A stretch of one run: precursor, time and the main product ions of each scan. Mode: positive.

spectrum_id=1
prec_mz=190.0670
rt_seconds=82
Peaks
121.0028 1.00
162.0687 0.22
146.0375 0.16
190.0666 0.13
105.0428 0.12
107.0209 0.12
144.0555 0.10
162.0333 0.10
118.0390 0.08
148.0162 0.08
176.0866 0.07
111.0192 0.06
119.0222 0.05
115.0269 0.05
79.0244 0.05
122.0086 0.05
120.0557 0.04
84.0493 0.04
132.0199 0.04
$$$$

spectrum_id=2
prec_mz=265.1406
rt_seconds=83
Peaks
120.0550 1.00
72.0491 0.45
70.0335 0.37
166.0647 0.27
246.0114 0.23
136.0383 0.17
105.0428 0.11
175.0770 0.09
86.0670 0.09
110.0436 0.09
121.0589 0.08
103.0271 0.07
144.0599 0.07
176.9498 0.07
98.9472 0.07
146.0366 0.06
131.0278 0.05
172.0522 0.05
176.0868 0.05
181.0063 0.05
248.0104 0.05
135.0659 0.05
173.0644 0.05
222.1346 0.05
156.0533 0.05
91.0245 0.05
190.0295 0.05
247.0137 0.04
$$$$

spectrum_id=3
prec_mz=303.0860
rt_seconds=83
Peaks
239.0659 1.00
144.0574 0.33
303.0856 0.27
211.0687 0.26
197.0522 0.26
257.0782 0.19
285.0743 0.18
267.0626 0.14
240.0687 0.14
162.0341 0.06
160.0536 0.04
$$$$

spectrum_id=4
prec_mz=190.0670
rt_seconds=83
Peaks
121.0033 1.00
162.0687 0.22
105.0420 0.13
190.0673 0.10
146.0374 0.09
162.0348 0.07
132.0197 0.07
128.0239 0.07
120.0192 0.06
118.0407 0.06
176.0867 0.05
148.0174 0.05
134.0361 0.05
103.0260 0.05
107.0215 0.05
143.0463 0.04
115.0311 0.04
148.0529 0.04
$$$$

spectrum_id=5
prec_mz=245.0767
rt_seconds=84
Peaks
199.0680 1.00
200.0717 0.12
245.0768 0.11
171.0709 0.08
84.9985 0.05
$$$$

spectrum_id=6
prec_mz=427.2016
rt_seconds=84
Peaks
343.1551 1.00
216.1055 0.86
150.0683 0.60
391.1776 0.31
198.0936 0.30
344.1577 0.23
373.1678 0.21
182.0971 0.19
180.0822 0.19
230.1236 0.15
389.1630 0.15
244.0813 0.14
166.0655 0.13
292.1062 0.12
341.1420 0.12
164.0867 0.10
265.1394 0.09
120.0538 0.09
154.0645 0.09
217.1111 0.08
86.0662 0.08
151.0720 0.07
374.1678 0.07
246.0973 0.07
409.1896 0.07
212.1106 0.06
371.1526 0.06
345.1646 0.06
$$$$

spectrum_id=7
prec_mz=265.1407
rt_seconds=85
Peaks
120.0546 1.00
72.0493 0.36
246.0105 0.23
70.0336 0.17
136.0384 0.16
166.0641 0.15
110.0447 0.14
103.0262 0.09
84.9988 0.08
86.0667 0.08
121.0571 0.08
105.0436 0.06
98.9473 0.06
144.0566 0.06
146.0389 0.06
175.0752 0.05
173.0635 0.04
153.0788 0.04
131.0265 0.04
116.0453 0.04
247.0125 0.04
181.9976 0.04
$$$$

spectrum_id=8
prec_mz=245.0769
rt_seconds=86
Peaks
199.0681 1.00
200.0717 0.12
245.0770 0.10
171.0709 0.08
84.9989 0.04
158.0379 0.04
$$$$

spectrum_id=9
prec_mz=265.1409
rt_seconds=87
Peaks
120.0551 1.00
72.0493 0.31
246.0091 0.24
136.0394 0.19
110.0442 0.16
166.0647 0.14
121.0587 0.12
175.0775 0.11
70.0334 0.08
245.0165 0.08
103.0271 0.07
116.0434 0.07
180.0027 0.07
144.0579 0.07
146.0382 0.07
84.9978 0.07
217.9783 0.07
211.0406 0.06
199.0660 0.06
156.0527 0.05
119.0436 0.05
105.0438 0.05
122.0451 0.05
176.9460 0.04
182.0026 0.04
247.0164 0.04
$$$$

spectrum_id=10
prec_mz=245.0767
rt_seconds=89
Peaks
199.0680 1.00
200.0717 0.13
245.0767 0.11
171.0709 0.09
$$$$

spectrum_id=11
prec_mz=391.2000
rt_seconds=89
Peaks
230.1224 1.00
309.1693 0.41
307.1538 0.39
216.1059 0.32
355.1768 0.29
150.0687 0.27
212.1106 0.19
164.0855 0.15
198.0944 0.12
231.1258 0.12
116.0444 0.10
339.1812 0.09
210.0947 0.08
357.1912 0.08
182.0977 0.07
308.1566 0.07
373.1884 0.06
194.0983 0.06
248.1339 0.06
229.1380 0.06
180.0821 0.05
242.0873 0.05
356.1808 0.05
310.1721 0.05
337.1665 0.04
170.0606 0.04
$$$$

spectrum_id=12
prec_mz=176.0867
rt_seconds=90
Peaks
176.0865 1.00
148.0529 0.67
107.0218 0.51
133.0277 0.37
146.0366 0.26
131.0242 0.22
120.0556 0.20
130.0400 0.11
135.0432 0.10
121.0387 0.10
105.0428 0.09
119.0227 0.09
174.0713 0.09
103.0267 0.08
159.0539 0.07
91.0240 0.07
147.0469 0.07
131.0487 0.06
132.0247 0.05
77.0071 0.05
169.0596 0.04
132.0579 0.04
105.0157 0.04
149.0609 0.04
82.0346 0.04
134.0303 0.03
157.0432 0.03
158.0727 0.03
$$$$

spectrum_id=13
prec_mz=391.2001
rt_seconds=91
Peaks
230.1226 1.00
309.1694 0.37
307.1540 0.37
355.1775 0.30
216.1060 0.26
150.0685 0.23
212.1105 0.19
164.0858 0.16
231.1261 0.13
198.0939 0.10
116.0446 0.10
339.1806 0.07
229.1383 0.07
210.0949 0.07
373.1886 0.07
357.1924 0.07
182.0979 0.07
194.0985 0.06
242.0864 0.06
248.1339 0.06
308.1565 0.06
180.0819 0.05
310.1729 0.05
356.1800 0.04
337.1652 0.04
128.0824 0.04
$$$$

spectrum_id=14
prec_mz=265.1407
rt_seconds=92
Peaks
120.0549 1.00
246.0118 0.41
72.0488 0.28
103.0258 0.13
245.0178 0.12
176.9488 0.12
146.0383 0.10
166.0654 0.10
247.0151 0.10
121.0577 0.09
136.0376 0.09
147.0405 0.09
199.0690 0.08
182.0003 0.08
173.0593 0.08
248.0091 0.07
110.0439 0.07
116.0451 0.07
84.9984 0.06
162.0325 0.06
98.9470 0.05
217.9745 0.05
189.0537 0.05
86.0680 0.05
144.0570 0.04
188.0517 0.04
105.0414 0.04
$$$$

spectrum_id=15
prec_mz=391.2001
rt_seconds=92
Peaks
230.1223 1.00
307.1535 0.36
309.1696 0.28
355.1769 0.27
216.1058 0.22
212.1108 0.20
150.0686 0.20
164.0855 0.14
231.1258 0.12
116.0446 0.10
198.0938 0.09
210.0945 0.07
373.1889 0.06
357.1916 0.06
194.0989 0.06
339.1812 0.06
180.0818 0.06
182.0979 0.06
229.1377 0.06
308.1565 0.05
248.1342 0.05
242.0870 0.05
128.0820 0.04
356.1804 0.04
$$$$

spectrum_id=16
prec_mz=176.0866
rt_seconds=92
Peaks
176.0860 1.00
107.0218 0.74
148.0526 0.57
133.0289 0.44
131.0249 0.26
146.0364 0.25
120.0562 0.19
103.0261 0.12
130.0401 0.10
91.0256 0.10
108.0252 0.07
159.0467 0.07
147.0581 0.07
77.0072 0.07
82.0362 0.06
174.0706 0.06
131.0474 0.06
134.0350 0.05
120.0284 0.05
149.0547 0.05
115.0270 0.05
147.0421 0.05
135.0429 0.05
132.0284 0.04
119.0239 0.04
128.0356 0.04
105.0162 0.04
148.0885 0.03
$$$$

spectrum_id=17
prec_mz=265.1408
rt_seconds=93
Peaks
120.0545 1.00
246.0121 0.44
72.0487 0.27
166.0644 0.16
136.0365 0.15
105.0413 0.11
176.9480 0.11
121.0594 0.10
116.0446 0.09
181.9996 0.09
175.0780 0.09
180.0036 0.09
147.0414 0.08
84.9986 0.08
110.0442 0.08
189.0536 0.07
103.0263 0.07
248.0068 0.06
144.0556 0.06
146.0354 0.06
70.0323 0.06
181.0057 0.05
183.0035 0.05
245.0165 0.05
156.0569 0.05
86.0659 0.04
149.0366 0.04
107.0217 0.04
$$$$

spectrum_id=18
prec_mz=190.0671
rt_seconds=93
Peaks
121.0036 1.00
105.0428 0.26
118.0392 0.22
146.0358 0.16
162.0685 0.15
91.0257 0.15
107.0229 0.13
162.0328 0.13
144.0567 0.13
122.0087 0.12
115.0291 0.11
133.0295 0.11
103.0283 0.09
170.0445 0.09
190.0666 0.09
144.0210 0.09
176.0876 0.08
130.0389 0.08
143.0517 0.06
117.0430 0.05
89.0104 0.05
147.0411 0.05
117.0295 0.05
146.0753 0.05
98.9464 0.04
132.0264 0.04
160.0526 0.04
84.0524 0.04
$$$$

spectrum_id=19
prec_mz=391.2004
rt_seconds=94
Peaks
230.1225 1.00
307.1536 0.36
355.1770 0.29
309.1694 0.27
212.1105 0.21
216.1058 0.19
150.0688 0.18
164.0854 0.15
231.1256 0.14
116.0444 0.08
198.0942 0.08
229.1379 0.07
242.0865 0.06
194.0989 0.06
308.1573 0.06
373.1888 0.06
210.0951 0.06
339.1810 0.06
248.1347 0.05
357.1923 0.05
182.0981 0.05
356.1808 0.04
86.0667 0.04
128.0827 0.04
180.0815 0.04
$$$$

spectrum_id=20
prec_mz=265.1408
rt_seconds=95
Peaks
120.0548 1.00
246.0104 0.66
72.0492 0.34
136.0377 0.25
110.0452 0.20
247.0165 0.13
217.9783 0.13
121.0580 0.11
166.0626 0.11
248.0086 0.10
146.0377 0.10
176.9485 0.09
245.0180 0.09
86.0685 0.09
181.9969 0.08
189.0546 0.08
173.0660 0.08
175.0775 0.08
116.0439 0.08
183.0076 0.07
181.0084 0.07
147.0380 0.06
180.0001 0.06
91.0260 0.06
211.0369 0.05
164.0490 0.05
144.0572 0.05
234.0934 0.05
$$$$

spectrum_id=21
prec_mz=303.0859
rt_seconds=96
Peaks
239.0659 1.00
303.0854 0.28
197.0525 0.23
211.0690 0.20
257.0778 0.18
285.0741 0.16
240.0692 0.13
267.0625 0.13
162.0335 0.05
204.0479 0.05
158.0953 0.04
$$$$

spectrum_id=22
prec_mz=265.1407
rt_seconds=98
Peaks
120.0553 1.00
246.0108 0.76
72.0488 0.26
173.0620 0.18
176.9478 0.18
166.0636 0.15
217.9768 0.15
110.0448 0.14
136.0387 0.14
245.0167 0.14
248.0087 0.14
247.0114 0.13
147.0416 0.12
84.9994 0.10
181.0058 0.10
144.0578 0.10
183.0051 0.10
175.0779 0.10
180.0003 0.10
189.0566 0.09
188.0508 0.09
116.0432 0.08
174.0705 0.08
146.0361 0.08
121.0582 0.08
105.0423 0.08
182.0028 0.08
86.0661 0.07
$$$$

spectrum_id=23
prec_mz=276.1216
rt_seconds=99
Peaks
188.0511 1.00
146.0370 0.58
144.0573 0.23
159.0688 0.12
170.0392 0.10
132.0572 0.09
189.0565 0.08
118.0389 0.08
260.1508 0.07
130.0401 0.06
116.0442 0.05
70.0330 0.04
$$$$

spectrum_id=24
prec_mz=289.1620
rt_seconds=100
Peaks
144.0786 1.00
84.0503 0.22
144.0572 0.19
184.0553 0.15
160.0532 0.11
142.0989 0.09
185.0550 0.07
174.0683 0.07
216.1199 0.07
132.0414 0.06
176.0868 0.06
212.0909 0.05
145.0835 0.05
172.0549 0.04
241.0816 0.04
173.0616 0.04
$$$$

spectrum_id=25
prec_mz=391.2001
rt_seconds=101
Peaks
230.1223 1.00
307.1530 0.35
355.1769 0.29
212.1109 0.20
164.0854 0.13
231.1257 0.12
309.1685 0.10
216.1064 0.09
116.0445 0.08
150.0690 0.08
373.1881 0.07
229.1378 0.06
194.0983 0.06
308.1561 0.06
242.0864 0.05
356.1793 0.05
248.1331 0.05
86.0666 0.04
$$$$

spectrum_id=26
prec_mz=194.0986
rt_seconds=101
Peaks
176.0867 1.00
148.0529 0.49
107.0219 0.35
105.0423 0.20
146.0370 0.17
133.0287 0.14
131.0247 0.13
120.0541 0.12
177.0888 0.11
91.0236 0.09
103.0264 0.08
136.0520 0.06
130.0400 0.06
132.0306 0.04
121.0390 0.04
119.0219 0.04
134.0360 0.04
135.0427 0.04
$$$$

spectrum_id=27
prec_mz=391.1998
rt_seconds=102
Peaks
230.1222 1.00
307.1537 0.36
355.1770 0.26
212.1106 0.19
164.0860 0.14
231.1259 0.12
309.1703 0.09
116.0442 0.08
86.0670 0.07
229.1384 0.07
373.1883 0.06
150.0686 0.06
242.0877 0.06
248.1346 0.06
216.1057 0.06
194.0989 0.05
308.1569 0.05
356.1811 0.05
128.0821 0.05
$$$$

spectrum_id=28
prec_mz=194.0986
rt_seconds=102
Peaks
176.0864 1.00
148.0529 0.46
107.0217 0.36
146.0368 0.22
133.0288 0.16
105.0425 0.15
91.0247 0.12
131.0236 0.11
120.0551 0.10
177.0898 0.07
103.0267 0.07
82.0347 0.05
147.0526 0.05
131.0611 0.05
130.0403 0.04
121.0377 0.04
144.0339 0.04
$$$$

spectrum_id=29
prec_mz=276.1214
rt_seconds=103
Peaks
188.0510 1.00
146.0369 0.60
144.0573 0.17
159.0693 0.12
170.0383 0.11
189.0541 0.11
116.0442 0.10
132.0566 0.10
118.0392 0.09
130.0401 0.05
147.0411 0.05
260.1499 0.05
$$$$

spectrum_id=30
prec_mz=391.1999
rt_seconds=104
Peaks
230.1222 1.00
307.1534 0.37
355.1772 0.28
212.1106 0.19
164.0858 0.15
231.1248 0.11
116.0444 0.09
373.1891 0.08
194.0986 0.08
216.1054 0.07
309.1688 0.06
308.1569 0.06
229.1396 0.06
248.1331 0.06
242.0862 0.06
86.0661 0.05
128.0816 0.04
356.1796 0.04
150.0689 0.04
$$$$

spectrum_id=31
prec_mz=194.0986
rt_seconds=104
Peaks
176.0863 1.00
148.0528 0.42
107.0219 0.40
146.0367 0.17
131.0244 0.15
133.0290 0.15
91.0244 0.13
120.0549 0.11
177.0905 0.11
105.0421 0.11
147.0555 0.07
130.0402 0.06
135.0431 0.05
149.0565 0.05
103.0265 0.05
121.0381 0.04
82.0342 0.04
131.0582 0.04
136.0519 0.04
$$$$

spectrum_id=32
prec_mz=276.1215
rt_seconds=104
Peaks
188.0510 1.00
146.0364 0.57
144.0575 0.17
159.0699 0.13
116.0442 0.12
170.0395 0.11
189.0545 0.10
205.0792 0.07
118.0392 0.07
132.0559 0.07
147.0416 0.06
130.0403 0.06
260.1478 0.06
$$$$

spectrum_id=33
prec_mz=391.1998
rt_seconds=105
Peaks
230.1225 1.00
307.1540 0.31
355.1771 0.25
212.1108 0.16
164.0856 0.12
231.1258 0.11
116.0441 0.09
86.0665 0.07
373.1879 0.06
229.1383 0.06
248.1342 0.06
216.1053 0.05
242.0864 0.05
194.0981 0.05
309.1683 0.04
356.1833 0.04
$$$$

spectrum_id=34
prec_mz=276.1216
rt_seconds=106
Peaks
188.0511 1.00
146.0368 0.54
144.0577 0.19
116.0443 0.17
189.0541 0.12
170.0385 0.10
159.0692 0.10
132.0560 0.09
260.1501 0.08
202.0684 0.08
130.0404 0.08
118.0388 0.07
205.0782 0.05
147.0398 0.04
186.0704 0.04
$$$$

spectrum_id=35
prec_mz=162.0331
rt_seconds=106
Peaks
134.0357 1.00
107.0222 0.92
133.0278 0.79
144.0567 0.52
116.0237 0.39
117.0312 0.28
143.0492 0.23
106.0363 0.22
144.0323 0.19
105.0162 0.15
135.0394 0.15
118.0350 0.11
79.0216 0.10
89.0075 0.09
91.0257 0.09
108.0264 0.09
104.0225 0.07
145.0381 0.06
77.0058 0.06
160.0190 0.05
145.0631 0.04
115.0274 0.04
155.0381 0.04
$$$$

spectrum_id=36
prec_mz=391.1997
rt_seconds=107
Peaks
230.1225 1.00
307.1534 0.32
355.1766 0.29
212.1102 0.20
164.0856 0.14
231.1259 0.11
86.0668 0.10
116.0440 0.08
245.1702 0.07
248.1342 0.07
309.1673 0.06
242.0864 0.06
194.0991 0.06
373.1880 0.06
308.1567 0.05
229.1386 0.05
150.0698 0.05
216.1060 0.05
194.0611 0.04
$$$$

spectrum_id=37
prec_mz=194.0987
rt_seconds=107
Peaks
176.0864 1.00
148.0525 0.59
107.0221 0.44
133.0293 0.23
105.0421 0.16
131.0243 0.15
146.0379 0.15
177.0894 0.11
130.0396 0.09
120.0546 0.09
103.0265 0.09
91.0253 0.08
149.0535 0.06
147.0567 0.05
135.0424 0.05
82.0350 0.05
121.0388 0.05
$$$$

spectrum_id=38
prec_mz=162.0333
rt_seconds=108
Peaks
107.0221 1.00
134.0357 0.88
133.0273 0.75
144.0568 0.65
106.0363 0.40
116.0254 0.36
117.0320 0.32
144.0331 0.28
118.0355 0.19
143.0481 0.18
135.0379 0.18
115.0280 0.14
105.0252 0.13
130.0409 0.12
132.0556 0.11
77.0068 0.10
91.0238 0.10
95.0218 0.09
145.0610 0.09
104.0219 0.09
160.0175 0.09
79.0238 0.09
131.0419 0.08
89.0101 0.08
133.0586 0.07
155.0369 0.07
142.0390 0.05
132.0179 0.05
$$$$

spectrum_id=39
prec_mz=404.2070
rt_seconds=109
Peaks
230.1223 1.00
323.1852 0.80
164.0853 0.48
212.1101 0.38
371.2095 0.30
196.1146 0.22
291.1175 0.20
353.1971 0.20
194.0983 0.15
86.0668 0.15
210.0954 0.11
277.1790 0.10
404.2080 0.09
258.1197 0.08
324.1888 0.08
245.1707 0.07
389.2205 0.07
96.0154 0.07
175.0989 0.06
168.0803 0.06
200.1107 0.06
132.0783 0.05
231.1256 0.04
144.0416 0.04
248.1339 0.04
$$$$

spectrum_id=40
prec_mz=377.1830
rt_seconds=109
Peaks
117.0285 1.00
260.1366 0.26
86.0676 0.17
84.9979 0.11
144.0762 0.10
176.0852 0.09
215.1221 0.09
216.1067 0.09
230.1207 0.08
110.0437 0.08
144.0611 0.08
99.0148 0.07
129.0786 0.07
72.0493 0.06
98.0680 0.06
220.0817 0.06
70.0322 0.05
214.1311 0.05
146.0382 0.05
136.0518 0.04
114.0776 0.04
159.0646 0.04
245.1683 0.04
84.0511 0.04
295.1501 0.04
178.1004 0.04
168.0802 0.04
$$$$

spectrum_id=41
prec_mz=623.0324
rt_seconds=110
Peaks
623.0320 1.00
540.0026 0.88
477.9854 0.30
558.0137 0.23
455.9828 0.15
475.9895 0.14
393.9609 0.11
415.9653 0.11
413.9697 0.10
541.0073 0.09
331.9447 0.08
351.9529 0.07
457.9776 0.06
289.9296 0.05
373.9562 0.04
$$$$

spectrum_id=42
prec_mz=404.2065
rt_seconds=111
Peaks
230.1223 1.00
323.1859 0.83
164.0855 0.43
212.1104 0.38
371.2084 0.27
196.1138 0.25
353.1974 0.16
291.1167 0.15
86.0667 0.13
194.0977 0.13
210.0948 0.12
277.1777 0.11
245.1705 0.11
324.1889 0.07
389.2196 0.07
168.0803 0.07
404.2053 0.07
128.0814 0.06
96.0152 0.06
231.1242 0.06
258.1202 0.05
200.1091 0.05
170.0961 0.05
248.1343 0.04
161.0451 0.04
175.0977 0.04
$$$$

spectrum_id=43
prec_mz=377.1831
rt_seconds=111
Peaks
117.0289 1.00
260.1353 0.29
144.0793 0.11
86.0670 0.09
84.9975 0.09
99.0151 0.09
98.0669 0.08
220.0825 0.08
129.0773 0.08
230.1215 0.08
176.0886 0.08
136.0518 0.08
200.1124 0.07
120.0547 0.07
144.0563 0.07
118.0322 0.07
116.0456 0.06
199.0563 0.06
175.0996 0.06
159.0671 0.06
295.1522 0.05
84.0502 0.05
84.0151 0.05
188.0511 0.05
132.0780 0.05
156.0590 0.04
164.0836 0.04
128.0469 0.04
$$$$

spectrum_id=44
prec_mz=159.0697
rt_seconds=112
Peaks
130.0406 1.00
117.0313 0.95
115.0279 0.74
132.0562 0.58
142.0400 0.23
143.0469 0.21
140.0281 0.18
118.0381 0.14
159.0690 0.13
144.0564 0.11
105.0430 0.09
131.0443 0.07
91.0252 0.07
116.0242 0.07
89.0100 0.06
103.0271 0.06
104.0223 0.05
105.0180 0.04
$$$$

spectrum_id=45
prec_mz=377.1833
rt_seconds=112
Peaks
117.0285 1.00
260.1354 0.30
84.9983 0.22
86.0663 0.16
176.0875 0.16
220.0790 0.14
144.0785 0.14
110.0449 0.09
118.0329 0.07
295.1511 0.07
99.0166 0.07
164.0839 0.06
216.1028 0.06
84.0142 0.05
345.1143 0.05
242.1220 0.05
185.0553 0.05
200.1084 0.05
221.0863 0.05
136.0517 0.05
159.0691 0.05
212.1105 0.04
179.0606 0.04
72.0489 0.04
261.1374 0.04
$$$$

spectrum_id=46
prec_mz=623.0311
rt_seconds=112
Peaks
623.0308 1.00
540.0035 0.89
477.9854 0.33
558.0130 0.24
475.9872 0.19
455.9824 0.15
393.9624 0.14
415.9639 0.12
413.9690 0.08
541.0059 0.08
331.9423 0.08
351.9517 0.06
291.9269 0.05
457.9802 0.04
$$$$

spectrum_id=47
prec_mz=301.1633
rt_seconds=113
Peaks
158.0952 1.00
188.0512 0.23
98.0680 0.17
146.0369 0.16
239.0655 0.09
257.0799 0.08
159.0984 0.08
90.0263 0.08
120.0559 0.05
148.0172 0.05
170.0383 0.05
171.0762 0.05
174.0342 0.04
$$$$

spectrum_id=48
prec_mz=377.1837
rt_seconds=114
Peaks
117.0289 1.00
260.1345 0.29
86.0667 0.17
84.9988 0.09
220.0806 0.08
200.1085 0.08
110.0450 0.07
99.0171 0.07
176.0883 0.07
102.0255 0.07
144.0780 0.06
204.0530 0.06
175.1011 0.06
166.0660 0.05
70.0340 0.05
144.0574 0.05
214.1246 0.05
173.1077 0.05
116.0448 0.05
159.0725 0.05
136.0525 0.04
129.0771 0.04
212.1111 0.04
216.1061 0.04
188.0497 0.04
98.0678 0.04
182.0849 0.04
$$$$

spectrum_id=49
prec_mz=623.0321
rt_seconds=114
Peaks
623.0320 1.00
540.0026 0.87
477.9837 0.29
558.0140 0.25
475.9893 0.17
455.9826 0.12
393.9635 0.11
413.9677 0.10
415.9686 0.09
331.9451 0.08
541.0051 0.08
351.9518 0.06
289.9295 0.05
353.9475 0.05
457.9787 0.05
329.9473 0.04
$$$$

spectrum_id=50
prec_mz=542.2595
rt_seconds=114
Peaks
249.1449 1.00
542.2592 0.78
469.2399 0.25
322.1653 0.23
276.1585 0.17
250.1466 0.15
231.0595 0.15
314.1636 0.12
166.0396 0.09
156.0548 0.09
470.2402 0.09
305.1375 0.07
525.2335 0.06
176.0866 0.06
172.0560 0.06
497.2393 0.05
213.1053 0.05
187.0901 0.04
185.0522 0.04
479.2263 0.04
315.1678 0.04
129.0785 0.04
232.0604 0.04
$$$$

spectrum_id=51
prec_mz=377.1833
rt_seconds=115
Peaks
117.0281 1.00
260.1352 0.35
144.0786 0.18
86.0664 0.17
84.9977 0.14
99.0164 0.14
220.0790 0.13
136.0517 0.10
176.0863 0.08
118.0342 0.08
261.1343 0.07
295.1515 0.06
144.0550 0.06
230.1192 0.06
116.0481 0.04
110.0362 0.04
215.1284 0.04
221.0841 0.04
140.0491 0.04
$$$$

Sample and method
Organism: Cortinarius anomalovelatus
Acquired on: impact HD
Study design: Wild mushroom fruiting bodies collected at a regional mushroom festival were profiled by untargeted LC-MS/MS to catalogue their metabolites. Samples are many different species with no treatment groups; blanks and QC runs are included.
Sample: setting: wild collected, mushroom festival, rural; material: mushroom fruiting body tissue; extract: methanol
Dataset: Mount Pisgah Mushrooms 2019 Samples
Keywords: Mushrooms, Mount Pisgah
